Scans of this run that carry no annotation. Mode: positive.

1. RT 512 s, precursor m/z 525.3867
strong (>30%): 525.3853
medium (5-30%): 523.3691
weak (<5%): 147.1220 313.2789 522.3598

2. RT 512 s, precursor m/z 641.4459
strong (>30%): 641.4470
weak (<5%): 117.0930 133.0852 157.1096 297.2905 305.1591 325.2043 337.1128 447.3078 505.3456 563.3885 638.4380 639.3991 639.8973

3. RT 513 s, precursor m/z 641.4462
strong (>30%): 641.4461
weak (<5%): 117.0909 186.1288 233.1798 297.2869 305.1616 313.2072 325.2073 337.1143 447.2978 505.3477 563.3648 639.4034 639.4574

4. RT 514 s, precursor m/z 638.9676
strong (>30%): 117.0921 175.1341 186.1291 233.1800 309.2863 310.2861 325.2053 389.2613 447.3052 505.3443 563.3804 621.4326 635.4141 636.4235

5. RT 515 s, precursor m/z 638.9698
strong (>30%): 117.0934 163.0814 175.1366 233.1761 309.2871 310.2924 325.2040 389.2587 505.3389 563.3830 621.4303 622.4313 637.3849 637.4263

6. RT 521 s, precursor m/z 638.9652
strong (>30%): 115.0774 325.2111 337.1162 505.3484 563.3803 621.4322 635.4111 635.4464 636.4254 636.5101 637.3655 637.4476

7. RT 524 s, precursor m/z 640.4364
strong (>30%): 640.4379
medium (5-30%): 325.2056 337.1113
weak (<5%): 115.0765 447.3026 637.3512 637.4273 637.5161 638.4395

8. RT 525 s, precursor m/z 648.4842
strong (>30%): 337.1123
medium (5-30%): 87.0463 108.0876 117.0926 157.1265 175.1375 338.1160
weak (<5%): 99.0833 115.0785 137.1078 645.4671

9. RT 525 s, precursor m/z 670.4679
strong (>30%): 670.4677
weak (<5%): 117.0956 157.1092 175.1386 331.2176 365.1382 389.2574 447.3085 505.3452 667.4139 667.4728 667.5245 668.4124 668.5353

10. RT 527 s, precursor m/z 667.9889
strong (>30%): 117.0929 175.1363 186.1280 233.1794 365.1413 389.2576 447.3016 448.3012 505.3462 563.3597 563.3896 621.4258 664.4710 665.4769

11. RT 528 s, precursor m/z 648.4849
strong (>30%): 337.1118
medium (5-30%): 87.0441 99.0808 108.0885 115.0780 117.0927 157.1266 175.1374 233.1801 278.9953 338.1140 645.5060 646.5023
weak (<5%): 137.1109

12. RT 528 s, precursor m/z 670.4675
strong (>30%): 670.4672
weak (<5%): 117.0939 175.1370 313.2036 365.1455 389.2578 407.2115 447.3003 505.3468 563.3903 621.4285 667.4100 667.5205 668.4232

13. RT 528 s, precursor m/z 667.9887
strong (>30%): 117.0929 175.1373 186.1245 233.1792 313.2020 365.1515 389.2605 407.2143 447.2992 505.3444 563.3957 621.4321 665.4588 665.4975

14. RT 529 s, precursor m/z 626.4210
strong (>30%): 623.0440 626.4237
medium (5-30%): 541.0182 624.0447
weak (<5%): 622.0366

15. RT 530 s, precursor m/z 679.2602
strong (>30%): 337.1113 365.1430
medium (5-30%): 338.1144 366.1472 677.4368
weak (<5%): 676.4496

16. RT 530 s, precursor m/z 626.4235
strong (>30%): 623.0426
medium (5-30%): 541.0181 624.0439 626.4196
weak (<5%): 478.9969 559.0257 622.0424

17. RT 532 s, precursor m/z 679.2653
strong (>30%): 337.1119 365.1428
medium (5-30%): 338.1160 366.1476 677.4468
weak (<5%): 117.0913

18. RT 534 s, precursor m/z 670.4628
strong (>30%): 670.4653
medium (5-30%): 197.0115
weak (<5%): 151.0031 169.0170 187.0292 215.0209 271.0873 389.2608 407.2091 667.0878 667.4180 667.4711 667.5191 668.4416

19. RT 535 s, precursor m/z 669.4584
strong (>30%): 669.4593
medium (5-30%): 197.0115 667.4103
weak (<5%): 115.0771 151.0033 169.0158 186.1267 187.0285 215.0248 365.1453 389.2581 447.2998 666.5068 667.0853

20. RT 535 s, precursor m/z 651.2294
strong (>30%): 337.1107
medium (5-30%): 338.1149 648.4328 648.9406
weak (<5%): 87.0451 117.0938 175.1367 649.4324

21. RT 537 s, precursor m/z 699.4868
strong (>30%): 699.4879
weak (<5%): 115.0776 117.0936 157.1052 175.1383 186.1264 233.1851 389.2581 447.2996 505.3446 621.4194 679.4708 696.4536 697.4655

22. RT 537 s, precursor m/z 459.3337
strong (>30%): 459.3300
medium (5-30%): 411.3680 456.3814 457.3278
weak (<5%): 439.3623

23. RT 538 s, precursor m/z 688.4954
strong (>30%): 115.0768 117.0923 157.1064 175.1346 186.1265 233.1784 313.2061 331.2095 389.2566 447.2991 505.3420 563.3848 621.4292 679.4708

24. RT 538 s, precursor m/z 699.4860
strong (>30%): 699.4858
weak (<5%): 117.0928 157.1063 175.1320 186.1273 215.1477 233.1757 331.2185 389.2579 447.3018 505.3357 563.3782 621.4297 679.4731

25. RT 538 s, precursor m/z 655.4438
strong (>30%): 655.4410
medium (5-30%): 337.1109 338.1148 632.4379
weak (<5%): 115.0775 339.1191 447.3070 503.3254 604.4235 621.4307 632.9391 652.7476 653.4415 653.4921

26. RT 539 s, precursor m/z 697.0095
strong (>30%): 117.0930 157.1062 175.1363 233.1811 244.1695 389.2583 447.2998 505.3417 563.3830 564.3787 621.4281 679.4721 695.4752
medium (5-30%): 694.4597

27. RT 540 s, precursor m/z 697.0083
strong (>30%): 117.0916 157.1054 175.1367 186.1266 233.1795 313.2007 389.2530 447.2987 505.3459 506.3503 563.3813 693.4587 694.4657 695.4814

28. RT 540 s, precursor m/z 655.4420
strong (>30%): 655.4410
medium (5-30%): 337.1095 338.1142 339.1180 653.4480
weak (<5%): 115.0776 117.0927 311.0831 621.4301 632.4391 632.9452 633.4336 652.4185 652.9423

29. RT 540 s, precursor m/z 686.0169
strong (>30%): 117.0927 175.1361 233.1780 331.2134 389.2581 447.3004 505.3440 563.3846 621.4288 679.4708
medium (5-30%): 115.0760 157.1083 313.2040 564.3834

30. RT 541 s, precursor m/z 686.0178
strong (>30%): 115.0778 117.0919 157.1065 175.1365 186.1275 233.1783 313.2036 331.2120 389.2579 447.3009 505.3404 563.3856 621.4268 679.4725

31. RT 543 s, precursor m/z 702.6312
strong (>30%): 384.3329 699.4852 699.9878 700.4897
medium (5-30%): 385.3360 401.3601 665.6100 666.6133 698.9797 700.9913
weak (<5%): 355.3057 365.1419 402.3657

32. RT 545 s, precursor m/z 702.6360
strong (>30%): 699.4857 699.9879 700.4869
medium (5-30%): 365.1429 384.3327 385.3361 401.3582 665.6086 698.9788 700.9916
weak (<5%): 355.3038 402.3666 666.6161

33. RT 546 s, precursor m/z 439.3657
strong (>30%): 439.3647
medium (5-30%): 121.1037 137.1362 149.0985 149.1330 191.1111 233.1929 437.3582
weak (<5%): 215.1896

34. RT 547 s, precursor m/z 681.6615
strong (>30%): 337.1113 365.1421
medium (5-30%): 338.1133 364.3621 366.1446 381.3906 382.3964 645.6367 646.6445 678.4697
weak (<5%): 115.0777 367.1477 647.6442 663.6565

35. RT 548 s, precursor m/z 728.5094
strong (>30%): 728.5070
medium (5-30%): 725.4973
weak (<5%): 117.0913 175.1380 389.2527 447.2983 505.3434 563.3804 724.9742 725.8370 725.9810 726.1737 726.5095 726.8470

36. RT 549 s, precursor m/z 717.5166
strong (>30%): 117.0924 157.1062 175.1368 233.1798 313.2029 331.2151 389.2583 447.2997 505.3425 563.3841 621.4294 679.4699
medium (5-30%): 186.1268 506.3446

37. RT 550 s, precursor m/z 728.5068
strong (>30%): 728.5074
weak (<5%): 117.0928 175.1363 186.1289 389.2569 447.2972 505.3381 563.3857 679.4672 724.9746 725.5011 725.8381 726.1735 726.5106

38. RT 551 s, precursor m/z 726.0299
strong (>30%): 117.0923 157.1094 175.1354 233.1787 313.2072 389.2591 447.3014 505.3452 563.3853 621.4299 679.4698 723.3984 723.6130 724.4807

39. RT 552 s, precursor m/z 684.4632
strong (>30%): 684.4619
medium (5-30%): 381.3920 382.3878 645.6394 646.6349 661.4642 680.9547 681.4517
weak (<5%): 115.0743 117.0935 364.3652 365.1430 661.9571 681.9608

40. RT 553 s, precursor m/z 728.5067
strong (>30%): 728.5071
weak (<5%): 117.0936 175.1371 186.1270 337.1101 389.2545 447.3012 505.3410 563.3824 621.4275 725.4952 725.8431 726.1743 726.5148

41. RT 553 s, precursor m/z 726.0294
strong (>30%): 117.0924 175.1360 186.1284 233.1800 337.1089 389.2562 447.2979 505.3376 563.3820 621.4282 723.4062 724.4792
medium (5-30%): 679.4691 724.4056

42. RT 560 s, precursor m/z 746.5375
strong (>30%): 117.0922 157.1237 175.1358 186.1263 233.1790 313.2031 389.2576 447.2992 505.3430 563.3873 621.4241 679.4654 737.5119
medium (5-30%): 331.2177

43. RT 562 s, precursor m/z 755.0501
strong (>30%): 117.0927 175.1348 233.1798 389.2578 447.2985 505.3466 563.3850 564.3923 621.4272 679.4667 737.5101
medium (5-30%): 157.1085 313.2048 331.2147

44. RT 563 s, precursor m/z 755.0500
strong (>30%): 99.0816 117.0929 157.1058 175.1366 186.1270 233.1777 313.2007 389.2578 447.3011 505.3405 563.3865 621.4254 679.4666 737.5132

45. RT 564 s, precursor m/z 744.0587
strong (>30%): 115.0762 117.0925 175.1353 233.1783 389.2576 447.3001 505.3409 563.3845 621.4266 679.4692 737.5134
medium (5-30%): 157.1053 186.1277 331.2144

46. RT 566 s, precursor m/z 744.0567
strong (>30%): 115.0763 117.0919 157.1055 175.1355 387.2444 389.2556 445.2815 447.2996 505.3434 561.3680 563.3829 621.4244 679.4717 737.5109

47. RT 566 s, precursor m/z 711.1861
strong (>30%): 101.0605 108.0869 117.0933 365.1418 366.1459
medium (5-30%): 115.0730 137.1085 157.1251 166.1319 175.1368 337.1074 447.2942 707.4855 709.4937

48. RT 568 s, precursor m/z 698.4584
strong (>30%): 698.4579
medium (5-30%): 87.0439 101.0623 300.2933 384.3287 401.3525 649.4238 675.4497 680.6629 681.6676
weak (<5%): 117.0912 282.2836 337.1059 675.9539

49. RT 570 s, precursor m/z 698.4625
strong (>30%): 698.4620
medium (5-30%): 175.1397 282.2794 300.2929 384.3338 385.3330 401.3537 675.4521 675.9618 680.6543 681.6757
weak (<5%): 402.3506 665.6082

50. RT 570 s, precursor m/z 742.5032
strong (>30%): 742.5042
medium (5-30%): 115.0761 117.0914 389.2559 447.2983 505.3432
weak (<5%): 157.1249 175.1358 387.2360 445.2841 503.3268 563.3873 621.4293 679.4651

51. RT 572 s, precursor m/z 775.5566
strong (>30%): 117.0927 157.1068 157.1232 175.1354 186.1271 233.1773 331.2137 389.2579 447.2989 505.3434 563.3821 621.4264 679.4720 737.5125

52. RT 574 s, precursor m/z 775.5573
strong (>30%): 115.0764 117.0927 157.1068 175.1357 186.1270 233.1776 389.2560 447.2981 448.3031 505.3410 563.3847 621.4240 679.4681 737.5109

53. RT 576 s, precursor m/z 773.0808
strong (>30%): 115.0768 117.0921 157.1064 175.1356 186.1268 233.1777 331.2152 389.2557 447.2992 505.3408 563.3821 621.4250 679.4669 737.5120

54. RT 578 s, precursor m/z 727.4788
strong (>30%): 725.8389 727.4775
medium (5-30%): 87.0440 101.0605 108.0874 117.0932 166.1267 175.1345 725.5017
weak (<5%): 115.0778 233.1723 505.3467 591.3734 704.9717

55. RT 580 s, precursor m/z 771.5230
strong (>30%): 771.5234
medium (5-30%): 115.0762 117.0915 157.1209 175.1354 233.1768 387.2380 389.2559 447.3002 503.3246 505.3416 563.3841 621.4278 679.4697

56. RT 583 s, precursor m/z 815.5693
strong (>30%): 815.5699
weak (<5%): 117.0917 215.1464 331.2322 337.1107 389.2588 447.2982 448.3006 505.3399 563.3909 621.4094 679.4688 737.5091 795.5486

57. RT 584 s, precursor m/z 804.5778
strong (>30%): 117.0925 175.1359 233.1788 313.2037 389.2559 447.2989 505.3414 563.3835 621.4224 679.4681 737.5104 795.5560
medium (5-30%): 157.1250 186.1269

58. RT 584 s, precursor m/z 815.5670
strong (>30%): 815.5692
weak (<5%): 117.0923 157.1027 175.1349 186.1252 337.1100 389.2565 447.2967 505.3433 563.3828 621.4257 679.4667 737.5057 795.5505

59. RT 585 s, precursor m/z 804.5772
strong (>30%): 115.0765 117.0924 157.1251 175.1356 186.1269 233.1785 389.2571 447.2992 505.3413 563.3834 621.4260 679.4681 737.5129 795.5509

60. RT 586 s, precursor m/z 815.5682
strong (>30%): 815.5690
weak (<5%): 117.0924 175.1375 186.1248 233.1772 389.2588 447.2980 505.3427 506.3479 563.3818 621.4247 679.4719 737.5117 795.5528

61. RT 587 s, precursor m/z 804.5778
strong (>30%): 115.0759 117.0919 157.1066 175.1353 186.1265 233.1782 389.2566 447.2993 505.3432 563.3815 621.4257 679.4678 737.5093 795.5503

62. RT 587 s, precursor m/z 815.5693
strong (>30%): 815.5680
weak (<5%): 117.0918 157.1051 175.1345 186.1266 389.2590 447.3008 505.3388 563.3845 621.4250 622.4310 679.4659 737.5051 795.5508

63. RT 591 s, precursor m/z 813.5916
strong (>30%): 117.0905 175.1364 186.1257 331.2115 389.2574 447.3010 503.3273 505.3419 563.3843 619.4073 621.4238 679.4665 737.5031 795.5624

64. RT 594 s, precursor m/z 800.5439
strong (>30%): 800.5441
medium (5-30%): 117.0904 175.1346 233.1780 389.2527 447.2997 505.3383 563.3832 621.4235 679.4673 737.5105 744.8502 745.1805 745.5153

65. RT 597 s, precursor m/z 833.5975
strong (>30%): 117.0917 157.1052 157.1248 175.1349 186.1276 233.1787 389.2563 447.2974 505.3419 563.3821 621.4278 679.4661 737.5108 795.5530

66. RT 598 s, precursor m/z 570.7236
strong (>30%): 570.7233
weak (<5%): 174.0759 175.0731 203.0948 232.1171 247.0514 249.0690 261.1362 337.1050 447.2976 481.2256 505.3419 539.2715 563.3707

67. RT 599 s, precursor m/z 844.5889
strong (>30%): 844.5886
weak (<5%): 117.0914 157.1057 175.1365 186.1276 389.2551 447.2937 505.3375 563.3824 621.4241 679.4614 680.4655 737.5098 795.5527

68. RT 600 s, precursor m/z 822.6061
strong (>30%): 108.0862 115.0770 117.0913 137.1076 157.1239 175.1347 233.1777
medium (5-30%): 87.0444 99.0808 166.1288 204.1544 291.2177 367.2779 425.3139

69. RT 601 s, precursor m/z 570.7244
strong (>30%): 570.7224
weak (<5%): 115.0744 155.0784 174.0743 175.0715 203.0954 232.1142 233.1169 247.0489 249.0662 389.2556 447.2986 505.3382 563.3869

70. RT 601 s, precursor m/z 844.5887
strong (>30%): 844.5881
weak (<5%): 117.0928 157.1054 157.1248 175.1327 389.2564 447.2989 505.3398 563.3826 621.4286 679.4688 680.4689 737.5104 795.5519

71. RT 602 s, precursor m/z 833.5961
strong (>30%): 117.0927 157.1069 175.1340 233.1773 389.2548 447.2981 505.3415 563.3817 621.4248 679.4680 737.5103 795.5504 830.0670 830.5678

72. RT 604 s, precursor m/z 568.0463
strong (>30%): 174.0751 203.0944 204.0943 232.1188 249.0624 261.1355 282.2845 310.3175 365.1502 565.3708
medium (5-30%): 155.0764 160.9890 233.1116 447.2990

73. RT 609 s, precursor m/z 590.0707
strong (>30%): 590.0688
weak (<5%): 155.0798 174.0755 175.0720 203.0947 204.0924 209.0348 232.1156 233.1153 249.0651 262.1387 447.2912 467.3065 563.3885

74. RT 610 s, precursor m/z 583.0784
strong (>30%): 117.0915 313.2032 351.2265 380.2498 389.2560 409.2713 409.7740 438.2902 438.7961 447.2998 467.3167 467.8153 496.3369 505.3393

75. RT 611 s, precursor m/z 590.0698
strong (>30%): 590.0695
weak (<5%): 117.0912 174.0750 203.0978 209.0359 232.1196 249.0636 261.1381 262.1385 365.1376 380.2505 389.2569 447.2935 505.3377

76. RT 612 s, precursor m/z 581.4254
strong (>30%): 117.0913 313.2028 331.2141 351.2260 380.2508 389.2548 409.2704 429.2886 438.2934 447.2978 467.3151 496.3321 505.3383 563.3842

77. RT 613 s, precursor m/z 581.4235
strong (>30%): 117.0919 313.2033 351.2275 380.2497 389.2542 409.2712 409.7734 438.2935 438.7934 447.2986 467.3141 467.8174 496.3347 505.3416

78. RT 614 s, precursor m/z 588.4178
strong (>30%): 155.0788 174.0744 175.1368 203.0968 204.0945 232.1181 233.1158 249.0656 328.1846 389.2568 447.2980 448.2998 505.3437 558.0251

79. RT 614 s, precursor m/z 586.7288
strong (>30%): 117.0926 174.0745 232.1150 261.1371 313.2030 380.7555 389.2530 409.2683 438.7941 447.2969 448.3020 467.8197 558.0192 563.3770

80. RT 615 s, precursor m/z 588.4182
strong (>30%): 155.0792 174.0749 175.0717 203.0944 232.1168 233.1172 249.0651 261.1351 389.2557 438.2929 447.2959 505.3345 558.0200 563.3742

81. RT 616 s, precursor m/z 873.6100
strong (>30%): 873.6084
medium (5-30%): 621.4191
weak (<5%): 215.1486 447.2935 448.2956 505.3405 563.3887 679.4724 737.5125 822.5952 853.5909

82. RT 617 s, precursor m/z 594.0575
strong (>30%): 590.4053 590.7390 591.0726
medium (5-30%): 389.2562 591.4093
weak (<5%): 87.0451 108.0863 137.1074 174.0735 447.2960 505.3201 563.3940 591.7444 592.0722

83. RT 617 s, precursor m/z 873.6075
strong (>30%): 873.6072
weak (<5%): 157.1079 186.1258 564.3913 795.5493 822.5672 822.9118

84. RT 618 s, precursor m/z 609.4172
strong (>30%): 609.4178
medium (5-30%): 174.0784 563.3793
weak (<5%): 232.1166 261.1324 307.1112 505.3411

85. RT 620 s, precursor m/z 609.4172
strong (>30%): 609.4171
weak (<5%): 115.0763 155.0782 174.0709 232.1158 380.2482 380.7709 389.2596 438.2884 447.2958 496.3365 505.3295 525.3538 563.3873

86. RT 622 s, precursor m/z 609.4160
strong (>30%): 609.4166
weak (<5%): 117.0893 157.1066 157.1240 174.0727 203.0918 204.0956 232.1147 380.2476 389.2590 447.2982 448.3062 505.3395 563.3826

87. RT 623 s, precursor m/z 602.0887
strong (>30%): 117.0918 351.2279 380.2496 380.7530 389.2559 409.2689 409.7720 438.2904 438.7920 447.2975 467.3124 496.3336 505.3413 525.3542

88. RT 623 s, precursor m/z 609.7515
strong (>30%): 609.7512
weak (<5%): 117.0919 174.0738 175.0699 186.1258 203.0957 204.0950 389.2571 409.2694 438.2933 447.2903 467.3170 505.3364 563.3816

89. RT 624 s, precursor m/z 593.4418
strong (>30%): 87.0438 108.0862 115.0764 117.0915 137.1079 157.1240 166.1306 175.1351 233.1785 389.2554 447.2982 505.3397 563.3799 590.4052

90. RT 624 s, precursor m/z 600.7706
strong (>30%): 117.0923 331.2148 351.2299 380.2494 389.2547 409.2720 438.2910 438.7943 447.2977 467.3145 496.3338 505.3370 525.3540 563.3799

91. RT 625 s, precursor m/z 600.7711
strong (>30%): 117.0919 351.2279 371.2440 380.2492 389.2548 409.2695 409.7728 438.2931 438.7950 447.2962 467.3132 496.3337 505.3399 563.3836

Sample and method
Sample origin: Homo sapiens
Acquired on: maXis
Preparation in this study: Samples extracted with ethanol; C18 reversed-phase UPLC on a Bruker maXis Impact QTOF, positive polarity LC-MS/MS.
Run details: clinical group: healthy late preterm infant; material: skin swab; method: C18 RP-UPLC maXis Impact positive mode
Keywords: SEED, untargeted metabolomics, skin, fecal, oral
